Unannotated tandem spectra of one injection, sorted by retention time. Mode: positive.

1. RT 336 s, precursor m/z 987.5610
               No.          ProductMz relative abundance
                 1           987.5637                100
                 2           907.1390                  2
                 3           701.5447                  2
                 4           697.5081                  2
                 5           259.1703                  2
                 6           184.0736                 56
                 7           125.0006                  6
                 8            91.9346                  3
                 9            91.9286                  5
                10            86.0972                 17
                11            71.0736                  2

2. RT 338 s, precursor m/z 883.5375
               No.          ProductMz relative abundance
                 1           883.5283                 64
                 2           815.5518                  4
                 3           792.5378                  4
                 4           632.4906                  4
                 5           631.4886                  4
                 6           605.3456                  4
                 7           487.1640                 10
                 8           441.2027                 24
                 9           344.8035                  3
                10           309.9719                  3
                11           219.1751                 18
                12           189.0312                  4
                13           184.0737                100
                14           148.1126                  3
                15           125.0001                  6
                16            91.9290                 19
                17            88.1126                  4
                18            86.0970                 22

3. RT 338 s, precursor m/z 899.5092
               No.          ProductMz relative abundance
                 1           899.5073                 30
                 2           185.0765                  5
                 3           184.0737                100
                 4           125.0004                 10
                 5            91.9307                 10
                 6            86.0971                 19

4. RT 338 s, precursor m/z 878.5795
               No.          ProductMz relative abundance
                 1           693.3594                 18
                 2           637.3022                 22
                 3           619.2867                  9
                 4           583.3615                  8
                 5           581.2407                  8
                 6           527.3024                 65
                 7           471.2385                 53
                 8           416.1791                  6
                 9           415.1761                 67
                10           219.1749                 36
                11           184.0738                 56
                12           163.1118                100
                13           159.0804                  6
                14           149.0596                 25
                15           107.0496                 55
                16            91.9328                 14
                17            91.9275                  7
                18            83.0498                 18

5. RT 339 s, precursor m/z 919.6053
               No.          ProductMz relative abundance
                 1           862.4498                  5
                 2           701.5301                  8
                 3           594.2374                  5
                 4           560.9695                  5
                 5           419.9151                  5
                 6           350.9023                  5
                 7           232.1538                  4
                 8           184.0736                100
                 9           125.0000                  7
                10            91.9295                 23
                11            86.0973                 35

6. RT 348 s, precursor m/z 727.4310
               No.          ProductMz relative abundance
                 1           727.4243                100
                 2           601.0114                  6
                 3           531.4771                  6
                 4           489.9829                  5
                 5            91.9348                 10
                 6            91.9290                 26
                 7            85.0096                  5
                 8            59.0613                 90
                 9            50.9809                  4

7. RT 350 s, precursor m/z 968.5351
               No.          ProductMz relative abundance
                 1           968.5336                 16
                 2           184.0737                100
                 3           125.0004                 13
                 4            86.0970                 20

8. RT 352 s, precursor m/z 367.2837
               No.          ProductMz relative abundance
                 1           367.2822                100
                 2           142.1548                  2
                 3           103.0755                  2
                 4            91.9334                  3
                 5            91.9284                  4
                 6            88.1127                 51
                 7            81.8860                  2
                 8            81.0708                  2

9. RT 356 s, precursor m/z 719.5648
               No.          ProductMz relative abundance
                 1           719.5643                100
                 2           376.8567                  8
                 3           213.0567                  5
                 4           207.9788                  6
                 5           184.0754                  5
                 6           163.8373                  6
                 7            91.9339                  7
                 8            91.9289                 10
                 9            59.0612                 58

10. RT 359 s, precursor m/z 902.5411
               No.          ProductMz relative abundance
                 1           834.5402                  3
                 2           185.0768                  4
                 3           184.0738                100
                 4           125.0001                 12
                 5            91.9305                  3
                 6            86.0971                 21

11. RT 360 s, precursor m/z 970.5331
               No.          ProductMz relative abundance
                 1           970.5320                 18
                 2           897.5130                 11
                 3           185.0774                  5
                 4           184.0736                100
                 5           125.0001                 13
                 6            91.9304                  3
                 7            86.0971                 21

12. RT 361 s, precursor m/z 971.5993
               No.          ProductMz relative abundance
                 1           915.5051                  3
                 2           898.5184                 20
                 3           897.5119                 36
                 4           896.4990                  4
                 5           869.5151                  6
                 6           859.4577                  5
                 7           858.4523                  8
                 8           857.4440                  4
                 9           219.1751                  7
                10           185.0777                  6
                11           184.0737                100
                12           125.0001                 11
                13            86.0971                 18

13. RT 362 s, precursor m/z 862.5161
               No.          ProductMz relative abundance
                 1           862.5139                 13
                 2           184.0737                100
                 3           125.0000                 13
                 4            91.9298                  5
                 5            86.0970                 19

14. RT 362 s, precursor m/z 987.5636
               No.          ProductMz relative abundance
                 1           987.5552                 15
                 2           914.4899                 30
                 3           913.4886                 51
                 4           912.4735                  5
                 5           185.0765                  5
                 6           184.0738                100
                 7           124.9999                 16
                 8            91.9305                 13
                 9            86.0971                 27

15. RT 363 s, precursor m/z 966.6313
               No.          ProductMz relative abundance
                 1           764.4134                  6
                 2           746.3965                  5
                 3           745.3925                  6
                 4           542.2830                  6
                 5           504.2387                  3
                 6           486.2261                  3
                 7           260.1731                 10
                 8           259.1693                100
                 9           220.1050                  6
                10           219.1740                 19
                11           219.1019                 95
                12           203.1072                 21
                13           184.0738                 34
                14           163.1123                 10
                15           163.0390                 51
                16           125.0001                  5
                17            91.9297                  7
                18            86.0970                  8

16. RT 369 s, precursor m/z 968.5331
               No.          ProductMz relative abundance
                 1           968.5322                 21
                 2           259.1679                  5
                 3           185.0770                  5
                 4           184.0736                100
                 5           125.0001                 12
                 6            91.9299                  4
                 7            86.0971                 19

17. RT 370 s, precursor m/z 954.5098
               No.          ProductMz relative abundance
                 1           954.5129                 12
                 2           185.0770                  6
                 3           184.0737                100
                 4           125.0003                 13
                 5            86.0970                 21

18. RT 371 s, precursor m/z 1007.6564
               No.          ProductMz relative abundance
                 1           885.9388                  4
                 2           184.0736                100
                 3           172.0723                  3
                 4           125.0000                 14
                 5           104.1066                  3
                 6            91.9345                 10
                 7            91.9283                 19
                 8            86.0971                 24

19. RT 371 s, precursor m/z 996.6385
               No.          ProductMz relative abundance
                 1           260.1721                 13
                 2           259.1971                  3
                 3           259.1695                100
                 4           203.1071                 19
                 5           185.0767                  3
                 6           184.0736                 63
                 7           125.0002                  9
                 8            86.0972                 12

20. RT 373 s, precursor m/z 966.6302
               No.          ProductMz relative abundance
                 1           260.1728                 11
                 2           259.1694                100
                 3           219.1747                  7
                 4           203.1070                 20
                 5           188.0838                  3
                 6           184.0737                  7

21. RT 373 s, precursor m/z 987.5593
               No.          ProductMz relative abundance
                 1           987.5685                 70
                 2           955.5540                 14
                 3           954.5602                 24
                 4           184.0737                100
                 5           124.9999                 22
                 6            91.9333                  9
                 7            86.0971                 26

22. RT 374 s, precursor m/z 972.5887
               No.          ProductMz relative abundance
                 1           972.5851                 23
                 2           939.5948                  7
                 3           938.5805                  3
                 4           369.2054                  3
                 5           185.0778                  7
                 6           184.0737                100
                 7           125.0000                 13
                 8            91.9299                  5
                 9            86.0971                 22

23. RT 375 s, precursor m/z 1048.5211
               No.          ProductMz relative abundance
                 1          1048.5195                 18
                 2           185.0770                  6
                 3           184.0737                100
                 4           125.0001                 14
                 5            98.9848                  4
                 6            86.0971                 24

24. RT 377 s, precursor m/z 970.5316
               No.          ProductMz relative abundance
                 1           970.5312                 18
                 2           185.0772                  6
                 3           184.0737                100
                 4           125.0002                 12
                 5            86.0971                 21

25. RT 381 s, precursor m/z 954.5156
               No.          ProductMz relative abundance
                 1           954.5157                 13
                 2           185.0770                  5
                 3           184.0736                100
                 4           125.0000                 11
                 5            91.9318                  9
                 6            86.0970                 20

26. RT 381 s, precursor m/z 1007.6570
               No.          ProductMz relative abundance
                 1           185.0780                  4
                 2           184.0737                100
                 3           125.0001                 11
                 4            91.9301                 15
                 5            86.0972                 25

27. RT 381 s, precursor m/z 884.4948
               No.          ProductMz relative abundance
                 1           884.4991                 15
                 2           825.4148                  6
                 3           630.4733                  4
                 4           629.4706                 19
                 5           308.8525                  4
                 6           184.0737                100
                 7           146.9812                  5
                 8           125.0002                  7
                 9            91.9289                  3
                10            86.0970                 31

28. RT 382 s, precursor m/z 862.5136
               No.          ProductMz relative abundance
                 1           862.5135                 12
                 2           184.0736                100
                 3           125.0001                 10
                 4            86.0971                 16
                 5            60.0816                  3

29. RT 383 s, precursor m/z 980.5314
               No.          ProductMz relative abundance
                 1           912.5236                  8
                 2           184.0736                100
                 3           124.9998                 12
                 4            86.0972                 19

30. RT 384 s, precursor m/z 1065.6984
               No.          ProductMz relative abundance
                 1           934.5851                  7
                 2           933.5724                 10
                 3           184.0736                100
                 4           132.9055                 11
                 5           125.0003                 15
                 6            91.9308                 13
                 7            86.0971                 22

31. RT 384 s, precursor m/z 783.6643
               No.          ProductMz relative abundance
                 1           184.0736                 25
                 2            91.9345                  5
                 3            91.9283                 12
                 4            59.0612                100

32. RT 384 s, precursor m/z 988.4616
               No.          ProductMz relative abundance
                 1           988.4542                 23
                 2           198.0890                  4
                 3           185.0770                  6
                 4           184.0736                100
                 5           125.0000                 19
                 6            86.0971                 28
                 7            71.0734                  3

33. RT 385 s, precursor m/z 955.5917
               No.          ProductMz relative abundance
                 1           955.5936                 75
                 2           677.4067                  3
                 3           369.2056                  5
                 4           219.1745                  7
                 5           185.0774                  5
                 6           184.0736                100
                 7           125.0001                 13
                 8            91.9328                  5
                 9            86.0971                 25

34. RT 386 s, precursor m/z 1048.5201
               No.          ProductMz relative abundance
                 1          1048.5245                 17
                 2           185.0771                  6
                 3           184.0737                100
                 4           125.0002                 16
                 5            91.9285                  4
                 6            86.0971                 25

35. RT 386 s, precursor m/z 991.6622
               No.          ProductMz relative abundance
                 1           699.5151                 14
                 2           184.0736                100
                 3           125.0003                 14
                 4            91.9305                 10
                 5            86.0971                 27

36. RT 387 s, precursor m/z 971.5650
               No.          ProductMz relative abundance
                 1           971.5621                 50
                 2           185.0771                  7
                 3           184.0736                100
                 4           125.0001                 12
                 5            86.0971                 20

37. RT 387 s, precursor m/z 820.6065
               No.          ProductMz relative abundance
                 1           803.5931                  3
                 2           802.5948                  6
                 3           784.5824                  5
                 4           184.0736                100
                 5           125.0002                 10
                 6            86.0972                 16
                 7            60.0815                  4

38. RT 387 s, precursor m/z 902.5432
               No.          ProductMz relative abundance
                 1           902.5341                  8
                 2           185.0770                  5
                 3           184.0736                100
                 4           125.0000                 11
                 5            86.0971                 22

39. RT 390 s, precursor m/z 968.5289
               No.          ProductMz relative abundance
                 1           968.5324                 16
                 2           185.0767                  4
                 3           184.0736                100
                 4           125.0002                 14
                 5            86.0971                 19

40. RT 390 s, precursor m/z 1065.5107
               No.          ProductMz relative abundance
                 1          1065.5096                 13
                 2           184.0736                 56
                 3           132.9052                100
                 4           125.0002                  9
                 5            86.0971                 17

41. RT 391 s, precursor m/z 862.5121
               No.          ProductMz relative abundance
                 1           862.5144                 12
                 2           184.0736                100
                 3           125.0001                 11
                 4            86.0971                 19
                 5            60.0816                  3

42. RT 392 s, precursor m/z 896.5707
               No.          ProductMz relative abundance
                 1           896.5693                  4
                 2           878.5670                  3
                 3           829.5710                  3
                 4           828.5727                  8
                 5           645.5078                 10
                 6           185.0770                  4
                 7           184.0736                100
                 8           125.0002                 11
                 9            86.0971                 20

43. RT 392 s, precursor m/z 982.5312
               No.          ProductMz relative abundance
                 1           982.5346                  9
                 2           946.5589                  3
                 3           914.5264                  5
                 4           259.1698                  4
                 5           185.0771                  6
                 6           184.0735                100
                 7           125.0001                 11
                 8            86.0971                 21

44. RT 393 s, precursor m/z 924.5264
               No.          ProductMz relative abundance
                 1           924.5180                 20
                 2           888.5386                  3
                 3           865.4648                  3
                 4           670.5088                  8
                 5           669.5074                 20
                 6           645.5226                  3
                 7           185.0778                  6
                 8           184.0736                100
                 9           146.9819                  7
                10           125.0001                 10
                11            91.9291                  4
                12            86.0970                 30
                13            71.0737                  3

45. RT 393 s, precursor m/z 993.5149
               No.          ProductMz relative abundance
                 1           993.5175                 13
                 2           700.5211                  8
                 3           699.5156                 11
                 4           185.0772                  5
                 5           184.0736                100
                 6           146.9817                  4
                 7           125.0001                 13
                 8            86.0971                 26
                 9            71.0737                  4

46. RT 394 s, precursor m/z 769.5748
               No.          ProductMz relative abundance
                 1           769.5748                100
                 2           503.3148                  2
                 3           485.3045                  1
                 4           463.3218                 11
                 5           462.5437                  1
                 6           430.2813                  2
                 7           429.2761                 19
                 8           428.2780                  2
                 9           343.2601                  2
                10           330.2459                  2
                11           329.2432                 24
                12           184.0734                 10
                13           163.0150                  1
                14            91.9338                  6
                15            91.9273                  4
                16            90.9775                  1
                17            86.0972                  1
                18            59.0612                  1

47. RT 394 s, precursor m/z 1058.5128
               No.          ProductMz relative abundance
                 1          1058.5055                 14
                 2          1022.5356                  6
                 3           185.0771                  5
                 4           184.0736                100
                 5           125.0001                 16
                 6            86.0971                 23

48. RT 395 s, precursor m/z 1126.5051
               No.          ProductMz relative abundance
                 1          1126.4974                 20
                 2          1090.5092                  4
                 3           185.0774                  6
                 4           184.0736                100
                 5           125.0001                 17
                 6            98.9847                  4
                 7            86.0971                 25

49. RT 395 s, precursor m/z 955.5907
               No.          ProductMz relative abundance
                 1           955.5950                 31
                 2           185.0772                  4
                 3           184.0734                100
                 4           125.0000                 12
                 5            86.0971                 19

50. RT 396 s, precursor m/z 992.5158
               No.          ProductMz relative abundance
                 1           992.5156                 30
                 2           956.5429                  3
                 3           933.4365                  4
                 4           700.5228                 10
                 5           699.5171                 19
                 6           185.0778                  5
                 7           184.0736                100
                 8           146.9820                  6
                 9           125.0001                 13
                10            86.0971                 30
                11            71.0738                  4

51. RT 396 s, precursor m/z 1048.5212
               No.          ProductMz relative abundance
                 1          1048.5205                 19
                 2           185.0772                  6
                 3           184.0737                100
                 4           125.0001                 14
                 5            98.9848                  3
                 6            86.0972                 21

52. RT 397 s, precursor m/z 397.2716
               No.          ProductMz relative abundance
                 1           145.8310                 55
                 2            95.0864                 68
                 3            91.9294                 95
                 4            59.0611                100
                 5            51.9499                 47

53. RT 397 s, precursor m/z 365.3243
               No.          ProductMz relative abundance
                 1           365.3242                100
                 2           347.3138                  1
                 3           291.2884                  1
                 4            99.0634                 13
                 5            81.0529                  3
                 6            63.0423                  2

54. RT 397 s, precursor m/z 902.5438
               No.          ProductMz relative abundance
                 1           902.5479                 11
                 2           185.0770                  4
                 3           184.0737                100
                 4           125.0001                 10
                 5            86.0971                 19

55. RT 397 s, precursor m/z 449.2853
               No.          ProductMz relative abundance
                 1           414.3295                  3
                 2           413.3263                  5
                 3           382.3015                 19
                 4           381.2979                100
                 5           150.0266                  6
                 6           149.0235                 12
                 7            90.9773                 72
                 8            85.1019                  3
                 9            59.0613                 13

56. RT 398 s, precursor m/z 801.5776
               No.          ProductMz relative abundance
                 1           755.5738                  4
                 2           681.5312                  4
                 3           663.5201                  4
                 4           444.2714                  8
                 5           443.2679                 46
                 6           415.2728                  9
                 7           397.2630                  7
                 8           360.2502                  4
                 9           359.2472                 33
                10           342.2401                 11
                11           341.2366                100
                12           324.2314                  4
                13           323.2253                 30
                14           184.0738                  4

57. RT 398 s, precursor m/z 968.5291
               No.          ProductMz relative abundance
                 1           968.5308                 16
                 2           185.0774                  4
                 3           184.0736                100
                 4           125.0001                 12
                 5            86.0971                 22

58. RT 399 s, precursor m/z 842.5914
               No.          ProductMz relative abundance
                 1           842.5904                 34
                 2           783.5129                 14
                 3           660.5240                 13
                 4           659.5226                 54
                 5           185.0771                  8
                 6           184.0736                100
                 7           146.9820                 11
                 8           125.0003                  6
                 9            86.0971                 42
                10            71.0737                  3

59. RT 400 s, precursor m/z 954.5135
               No.          ProductMz relative abundance
                 1           954.5189                 14
                 2           185.0773                  4
                 3           184.0737                100
                 4           125.0001                 14
                 5            86.0971                 22

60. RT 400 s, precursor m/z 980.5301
               No.          ProductMz relative abundance
                 1           980.5243                 12
                 2           944.5568                  6
                 3           912.5219                  5
                 4           185.0768                  4
                 5           184.0736                100
                 6           125.0000                 13
                 7           104.1073                  3
                 8            91.9285                  4
                 9            86.0971                 25
                10            71.0736                  3

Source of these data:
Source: Homo sapiens
Mass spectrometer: Q-Exactive
Preparation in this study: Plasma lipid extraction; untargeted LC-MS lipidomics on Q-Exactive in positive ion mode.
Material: plasma
Method: positive mode LC-MS, Q-Exactive
Clinical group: normal control
Title: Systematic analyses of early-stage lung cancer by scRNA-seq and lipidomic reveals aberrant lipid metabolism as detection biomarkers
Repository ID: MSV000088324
